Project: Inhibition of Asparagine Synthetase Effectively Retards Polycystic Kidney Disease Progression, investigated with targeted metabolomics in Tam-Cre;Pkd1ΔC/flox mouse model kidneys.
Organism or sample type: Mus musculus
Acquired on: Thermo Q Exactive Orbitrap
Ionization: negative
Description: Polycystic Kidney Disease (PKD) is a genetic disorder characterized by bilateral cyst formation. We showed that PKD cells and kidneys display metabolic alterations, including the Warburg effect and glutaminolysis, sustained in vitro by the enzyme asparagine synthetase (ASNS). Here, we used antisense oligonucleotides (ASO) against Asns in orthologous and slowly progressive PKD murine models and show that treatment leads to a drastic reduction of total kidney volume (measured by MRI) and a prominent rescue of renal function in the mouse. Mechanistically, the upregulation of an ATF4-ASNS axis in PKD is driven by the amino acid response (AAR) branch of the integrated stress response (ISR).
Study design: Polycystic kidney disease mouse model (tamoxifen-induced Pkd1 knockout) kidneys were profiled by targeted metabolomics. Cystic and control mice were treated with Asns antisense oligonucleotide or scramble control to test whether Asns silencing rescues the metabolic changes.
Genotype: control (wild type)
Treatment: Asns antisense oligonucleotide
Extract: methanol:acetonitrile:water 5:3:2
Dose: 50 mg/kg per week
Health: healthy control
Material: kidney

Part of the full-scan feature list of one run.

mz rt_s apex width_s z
415.197 108 1.9e6 1 1
299.161 108 1.0e6 1 1
241.072 109 2.1e6 1 2
248.080 109 1.1e7 1 2
269.151 109 1.3e6 2 1
497.167 109 1.2e6 1 1
283.166 109 1.2e6 2 1
249.078 109 1.0e6 1 2
171.103 109 1.0e6 4 1
293.179 110 2.2e6 2 1
255.088 110 1.2e6 1 2
569.333 110 2.2e6 1 1
365.034 110 6.4e6 1 1
335.060 110 4.1e6 1 1
307.195 110 2.0e6 3 1
351.054 110 1.0e6 1 -
228.161 111 1.2e6 1 1
249.153 111 2.7e6 2 1
449.150 111 6.4e6 2 1
344.154 111 5.7e6 1 1
299.044 111 1.6e6 4 -
321.211 111 1.2e6 2 1
297.134 111 1.1e7 1 1
285.083 111 1.1e7 5 -
343.140 111 1.0e7 2 1
299.099 111 6.9e6 5 -
357.155 111 6.5e6 1 1
313.129 111 1.8e6 1 1
333.111 111 1.1e6 1 1
359.135 111 1.1e6 1 1
447.134 112 1.1e6 1 1
116.929 112 3.9e6 6 -
239.078 112 2.0e7 5 1
240.077 112 2.0e6 5 -
275.054 112 1.9e6 4 1
392.211 113 1.3e6 2 1
285.117 114 2.2e6 1 1
263.169 114 1.1e6 2 1
275.169 114 5.9e6 2 1
255.010 114 2.3e6 2 1
240.994 114 2.2e6 2 1
564.331 114 3.2e6 2 1
578.346 114 2.9e6 2 1
418.227 114 1.6e6 2 1
356.190 114 1.0e6 1 1
145.963 114 2.3e6 9 -
242.176 115 1.4e7 1 1
517.269 115 3.5e6 1 1
555.376 115 1.9e7 1 1
520.368 115 1.6e6 1 -
577.358 115 1.4e6 1 1
345.172 115 1.1e6 2 -
277.184 115 3.8e8 2 1
377.109 115 8.3e6 2 1
289.184 115 5.4e6 2 1
69.296 115 1.2e6 2 -
221.121 116 1.2e7 11 1
134.895 116 1.8e6 2 -
253.051 116 1.1e6 1 -
265.148 116 2.1e8 1 1
297.153 116 2.1e7 2 1
543.340 116 4.9e6 1 1
619.289 116 4.1e6 1 1
531.303 116 2.3e6 2 -
365.073 116 2.0e6 1 -
266.148 116 1.3e6 1 -
444.243 116 1.2e6 2 1
569.392 116 5.9e6 2 1
202.079 116 4.6e6 6 -
557.355 116 3.5e6 1 -
291.200 117 3.8e8 2 1
420.243 117 2.0e7 2 1
583.407 117 1.6e7 1 1
391.125 117 7.6e6 2 1
79.957 117 3.0e6 4 -
303.200 117 2.8e6 2 1
72.800 117 1.3e6 1 -
603.376 117 1.6e6 1 1
311.169 117 5.6e7 1 1
279.164 117 1.5e6 1 -
309.174 118 1.1e7 1 1
597.423 118 5.3e6 1 1
434.237 118 2.8e6 1 1
151.040 118 1.4e6 2 -
271.061 118 1.4e6 2 1
446.258 118 2.2e7 2 1
410.237 118 1.8e6 1 1
386.237 118 1.4e6 1 1
305.216 118 1.8e8 2 1
611.438 118 4.1e6 1 1
405.141 118 3.1e6 2 1
116.929 118 2.1e6 1 -
317.216 118 1.1e6 2 1
353.200 118 6.8e6 1 1
207.106 118 2.7e6 11 1
221.118 118 1.8e6 1 -
434.258 118 1.0e6 2 1
325.184 119 4.6e7 2 1
293.179 119 6.4e7 1 1
421.227 119 1.9e7 1 1
397.227 119 3.6e6 1 1
374.201 119 2.0e6 1 1
441.253 119 1.8e6 2 1
116.929 120 2.6e6 2 -
319.231 120 5.1e7 2 1
400.216 120 1.9e6 1 1
339.200 120 2.3e7 1 1
599.320 120 3.5e6 1 1
554.346 120 4.3e6 2 1
540.331 120 3.0e6 2 1
213.150 120 1.2e6 2 1
362.172 120 1.0e6 2 1
448.274 121 8.2e6 2 1
337.206 121 3.4e6 2 1
524.299 121 1.1e6 2 1
473.283 121 2.2e6 1 1
381.232 121 2.2e6 1 1
391.226 121 1.1e6 1 1
402.232 122 1.6e7 1 1
321.211 122 2.0e6 1 1
293.176 122 1.5e6 2 1
425.258 122 1.2e6 1 1
816.576 122 3.7e6 19 1
428.247 123 1.7e7 1 1
802.560 123 3.0e6 14 1
309.171 123 1.5e6 2 1
197.061 123 1.8e6 1 1
401.302 124 1.2e6 1 1
580.362 124 1.4e6 2 1
430.263 124 5.5e6 1 1
179.071 124 2.2e6 1 1
143.108 125 3.2e6 1 1
293.176 125 1.0e6 2 1
554.346 126 2.5e7 2 1
540.331 126 1.4e7 2 1
239.060 126 1.0e7 1 1
223.028 126 3.1e6 1 1
134.895 126 2.5e6 11 -
445.187 126 2.0e6 2 1
240.059 126 1.5e6 1 1
431.171 126 1.1e6 2 1
116.929 127 5.5e6 7 -
191.108 127 1.2e6 1 1
395.244 127 1.2e6 1 1
465.304 127 7.6e6 1 1
582.378 128 2.8e6 4 1
366.222 128 1.2e6 3 -
145.963 128 2.3e6 2 -
568.362 128 1.6e6 4 -
445.200 129 8.4e6 1 1
431.184 129 8.3e6 1 1
116.929 130 7.7e6 4 -
473.218 130 7.1e6 1 1
459.203 130 3.6e6 1 1
352.206 130 1.7e6 7 -
157.123 130 1.6e7 2 1
487.419 130 2.6e6 2 1
211.134 130 1.3e6 2 1
463.328 130 1.0e6 2 1
145.963 131 2.1e6 2 -
255.197 131 1.3e6 1 1
277.181 131 1.6e6 1 1
865.502 131 9.6e6 1 1
235.134 131 1.5e6 1 1
365.164 132 2.6e6 12 1
411.170 132 2.0e6 10 -
778.514 132 1.1e6 1 1
351.203 132 1.6e7 11 1
116.929 132 1.6e7 2 -
365.218 132 1.5e7 17 1
305.197 132 1.0e7 17 1
841.502 132 4.7e6 1 1
425.185 132 2.0e6 16 1
580.362 132 1.7e6 3 1
844.607 132 1.1e6 20 -
195.139 132 1.1e6 1 1
449.294 132 1.0e6 8 1
375.294 133 4.2e7 30 1
134.895 133 4.7e6 2 -
519.391 133 3.9e6 8 1
136.892 133 1.2e6 1 -
136.892 133 1.6e6 1 -
367.215 133 1.1e6 12 -
257.176 134 3.7e6 1 1
346.260 134 2.2e7 1 1
332.244 134 1.4e7 1 1
817.502 134 1.4e7 2 1
867.518 134 7.2e6 2 1
313.079 134 3.4e6 1 -
322.216 134 1.7e6 2 1
116.929 134 6.0e7 2 -
793.502 135 1.5e7 1 1
843.518 135 7.6e6 2 1
810.529 135 3.2e6 6 1
391.306 135 2.4e6 38 -
171.139 135 1.5e7 1 1
117.929 135 9.5e6 2 -
501.435 135 5.7e6 1 1
477.344 135 2.2e6 1 1
118.927 136 2.8e6 2 -
869.534 136 4.7e6 3 1
145.963 136 2.4e6 4 -
302.234 136 1.3e6 1 1
524.278 136 1.4e6 2 1
271.228 137 1.4e6 2 1
116.929 137 1.1e8 2 -
145.963 137 2.5e6 2 -
453.271 137 1.9e6 26 -
269.212 138 1.0e6 2 1
769.503 138 7.9e6 2 1
845.534 138 4.1e6 2 1
366.222 138 1.5e6 8 -
116.929 138 1.2e8 2 1
117.929 138 1.3e7 5 1
819.518 139 8.2e6 3 1
185.155 139 1.2e6 2 -
117.929 140 1.5e7 3 -
881.519 140 2.9e6 2 1
145.963 140 2.2e6 2 -
233.155 140 1.5e6 1 1
235.170 140 1.4e6 1 1
297.244 140 1.3e6 2 1
118.927 141 3.5e6 4 1
389.309 141 7.0e7 39 1
341.174 141 3.5e6 15 1
500.278 141 3.5e6 3 1
165.041 141 1.9e6 1 -
871.550 141 1.4e6 2 1
114.934 142 6.4e6 9 -
795.518 142 5.0e6 2 1
467.287 142 3.1e6 27 -
116.929 143 1.2e8 2 1
391.315 143 1.9e6 38 -
145.963 144 2.4e6 3 -
116.929 144 1.4e8 4 -
117.929 144 1.6e7 4 -
114.934 144 7.2e6 5 -
205.160 144 3.6e6 1 1
250.145 144 3.9e6 1 1
118.927 145 3.7e6 4 -
888.624 145 1.3e6 2 1
857.518 146 1.0e7 2 1
145.963 146 2.3e6 2 -
821.534 146 1.9e6 6 1
883.534 146 5.6e6 3 1
199.170 146 7.7e6 1 1
529.466 146 3.6e6 2 1
505.375 146 1.0e6 2 1
116.929 147 1.3e8 1 -
117.929 147 1.6e7 3 1
771.518 148 5.0e6 2 1
216.854 148 2.8e6 20 -
225.186 149 1.5e6 2 1
118.927 150 3.2e6 1 -
118.933 150 1.0e6 1 -
117.929 151 1.4e7 2 1
116.929 151 1.4e8 5 -
213.186 151 1.0e6 2 -
112.986 151 1.3e6 2 -
134.895 152 2.3e6 2 -
500.278 153 1.7e6 4 1
213.186 153 1.5e6 2 1
112.986 153 1.1e6 1 -
117.929 154 1.4e7 2 -
145.963 154 2.4e6 13 -
134.895 155 4.5e6 4 -
136.892 155 1.6e6 7 -
116.929 155 1.4e8 5 -
833.519 155 2.2e6 3 1
277.217 155 2.0e6 2 1
859.534 155 1.3e6 3 1
159.939 155 1.0e6 19 -
327.233 156 1.1e7 2 1
657.529 156 1.4e6 2 1
239.202 157 1.1e6 2 1
118.927 157 3.9e6 10 -
112.986 157 1.3e6 3 -
533.406 157 3.9e6 37 1
117.929 158 1.2e7 2 -
909.550 160 2.5e6 4 1
118.927 160 3.9e6 1 -
112.986 160 1.2e6 8 -
117.929 161 1.5e7 2 -
136.892 161 1.1e6 2 -
134.895 161 2.3e6 1 -
116.928 161 1.4e8 2 -
303.233 161 1.9e7 2 1
633.528 161 2.3e6 2 1
227.202 162 1.6e7 2 1
117.929 162 1.5e7 3 -
557.497 162 4.3e6 2 1
145.963 162 2.4e6 5 -
773.534 162 1.1e6 3 -
116.929 162 1.4e8 2 -
117.929 164 1.5e7 1 1
116.929 165 1.5e8 3 -
885.549 165 7.4e7 4 1
253.217 165 1.1e7 2 1
98.395 165 3.7e6 4 -
583.513 165 2.2e6 2 1
98.507 165 2.0e6 4 -
325.184 165 1.9e6 11 -
202.079 165 2.7e6 57 -
114.934 166 8.4e6 16 -
118.927 166 4.9e6 12 1
116.929 166 1.6e8 2 -
117.929 166 1.9e7 4 1
145.963 167 2.3e6 4 -
112.986 167 1.2e6 1 1
116.929 167 1.5e8 1 1
279.233 168 2.6e7 2 1
609.528 168 4.3e6 2 1
134.895 168 4.8e6 2 -
311.169 168 2.1e6 17 1
136.892 168 1.3e6 5 -
536.381 168 1.3e6 53 -
241.217 169 3.9e6 2 1
571.513 169 1.2e6 2 1
116.929 170 1.3e8 2 -
145.963 170 2.4e6 1 -
118.933 171 1.1e6 2 -
116.929 171 1.3e8 2 -
389.292 171 1.3e6 2 1
241.217 172 8.8e6 2 1
571.513 172 2.5e6 2 1
279.233 172 1.8e6 2 1
745.503 172 1.4e6 4 1
118.933 173 1.1e6 2 -
145.963 173 2.3e6 4 -
134.895 175 2.3e6 2 -
267.233 175 1.4e6 5 1
116.929 175 1.3e8 4 -
114.934 175 6.0e6 2 -
145.963 176 2.4e6 4 -
118.933 176 1.0e6 4 -
116.929 177 1.2e8 3 -
331.264 178 1.9e6 2 1
116.929 180 1.4e8 2 1
114.934 180 7.1e6 5 -
861.550 180 3.1e6 5 1
145.963 181 2.4e6 4 -
145.963 181 2.0e6 1 -
112.986 181 1.2e6 2 -
116.929 182 1.3e8 6 1
117.929 182 1.6e7 9 1
114.934 182 7.0e6 4 -
112.986 182 1.3e6 2 -
118.933 184 1.1e6 4 -
585.528 184 1.4e7 3 1
365.265 184 8.9e6 49 1
134.895 184 6.6e6 4 -
136.892 184 2.3e6 3 -
351.221 184 2.1e6 2 1
417.341 184 1.9e6 4 1
729.626 184 1.2e6 3 1
159.939 184 1.2e6 8 -
255.233 184 1.0e8 2 1
511.473 184 3.0e6 2 1
112.986 186 1.1e6 2 -
281.249 187 2.0e7 2 1
145.963 187 2.4e6 6 -
611.544 188 3.2e6 2 1
117.929 188 1.4e7 1 -
114.934 188 6.9e6 4 -
216.854 189 3.0e6 68 -
159.939 189 1.2e6 3 -
117.929 189 1.5e7 2 -
533.406 189 3.6e6 33 1
116.928 189 1.2e8 2 1
117.929 191 1.2e7 2 -
307.264 191 1.1e6 2 1
116.928 191 1.1e8 2 -
159.939 192 1.1e6 2 -
114.934 192 6.1e6 2 -
134.895 192 2.2e6 1 -
116.929 193 1.2e8 4 -
118.933 193 1.1e6 4 -
114.934 193 6.4e6 5 -
112.986 194 1.2e6 2 -
269.249 194 2.9e6 3 1
159.939 194 1.3e6 4 -
112.986 195 1.1e6 1 -
118.927 196 3.5e6 2 -
116.929 196 1.1e8 3 -
117.929 197 1.3e7 1 -
159.939 198 1.2e6 2 -
118.933 198 1.0e6 2 -
145.963 199 2.4e6 13 -
118.933 199 1.0e6 2 -
112.986 200 1.1e6 2 -
116.928 200 1.2e8 4 -
114.934 200 6.1e6 5 -
269.249 200 3.5e6 2 1
117.929 200 1.4e7 6 -
136.892 200 1.3e6 4 -
118.933 202 1.0e6 2 -
116.928 202 1.2e8 3 -
118.927 203 3.2e6 2 -
136.892 204 1.5e6 2 -
117.929 205 1.3e7 4 -
